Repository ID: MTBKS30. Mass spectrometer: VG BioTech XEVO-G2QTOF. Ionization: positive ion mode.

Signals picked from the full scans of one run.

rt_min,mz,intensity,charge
6.91,571.336,7.3e2,-
6.91,919.481,1.8e3,-
6.91,1244.625,1.4e3,-
6.91,151.076,9.7e2,-
6.91,1497.746,9.5e2,-
6.91,999.990,8.6e2,-
6.92,993.005,1.6e3,-
6.92,247.150,2.1e3,-
6.92,95.086,7.4e2,-
6.92,506.248,7.3e2,-
6.92,985.015,1.2e3,-
6.92,472.277,7.9e2,-
6.92,469.211,7.8e2,-
6.92,992.485,6.9e2,-
6.92,281.155,1.6e3,-
6.92,1246.637,9.1e2,-
6.92,1014.488,8.1e2,1
6.92,1246.127,1.6e3,1
6.92,992.515,1.2e3,-
6.92,994.518,7.6e2,2
6.92,1004.510,7.3e2,-
6.93,637.328,1.2e3,-
6.93,978.531,8.2e2,-
6.93,634.345,7.1e2,-
6.93,760.363,1.0e3,-
6.93,1477.817,9.9e2,1
6.93,107.086,9.7e2,-
6.93,757.845,6.6e2,-
6.93,999.976,6.4e2,-
6.93,990.560,1.3e3,-
6.93,920.504,1.2e3,-
6.93,472.268,1.2e3,-
6.93,958.538,9.1e2,-
6.93,571.340,6.7e2,-
6.93,985.506,1.6e3,2
6.93,497.219,1.1e3,-
6.93,996.516,1.1e3,1
6.93,958.515,7.6e2,-
6.93,749.360,7.2e2,-
6.93,1000.482,1.3e3,-
6.94,515.230,2.1e3,-
6.94,973.442,1.8e3,-
6.94,506.749,6.8e2,2
6.94,634.335,6.5e2,-
6.94,1244.637,7.5e2,-
6.94,985.525,1.5e3,-
6.94,516.231,1.4e3,1
6.94,263.147,9.1e2,-
6.94,282.606,7.0e2,-
6.94,633.337,6.7e2,-
6.94,675.256,6.5e2,-
6.94,995.514,2.2e3,-
6.94,749.877,8.6e2,-
6.94,991.568,7.1e2,-
6.94,472.273,8.6e2,-
6.94,940.527,6.3e2,1
6.94,171.092,1.0e3,-
6.94,1014.503,1.0e3,-
6.94,266.632,7.0e2,-
6.95,303.184,6.3e2,-
6.95,284.108,9.5e2,-
6.95,565.217,7.4e2,-
6.95,514.230,8.1e2,-
6.95,506.236,1.4e3,2
6.95,435.248,1.2e3,-
6.95,247.147,9.5e2,-
6.95,305.120,6.7e2,-
6.96,284.606,1.4e3,2
6.96,304.121,1.3e3,2
6.96,977.530,8.6e2,-
6.96,515.732,1.2e3,-
6.96,285.180,7.2e2,-
6.96,969.488,7.1e2,1
6.96,676.281,8.8e2,-
6.96,565.209,8.6e2,-
6.97,969.507,9.2e2,1
6.97,990.545,6.7e2,-
6.97,765.352,7.9e2,1
6.97,987.513,7.6e2,-
6.97,749.372,1.1e3,-
6.97,951.489,8.6e2,1
6.97,957.545,6.9e2,-
6.97,956.545,6.9e2,-
6.98,676.273,1.3e3,-
6.98,938.526,8.0e2,-
6.98,284.601,7.3e2,-
6.98,957.532,6.9e2,-
6.98,483.242,6.6e2,-
6.98,429.205,9.0e2,-
6.98,976.534,1.1e3,-
6.98,1013.479,8.6e2,-
6.98,266.161,8.2e2,-
6.99,423.290,1.3e3,1
6.99,284.605,7.1e2,1
6.99,158.962,6.5e2,-
7.00,466.234,7.6e2,-
7.00,268.179,1.5e3,1
7.00,472.278,1.2e3,-
7.00,957.552,6.3e2,-
7.00,485.255,6.2e2,-
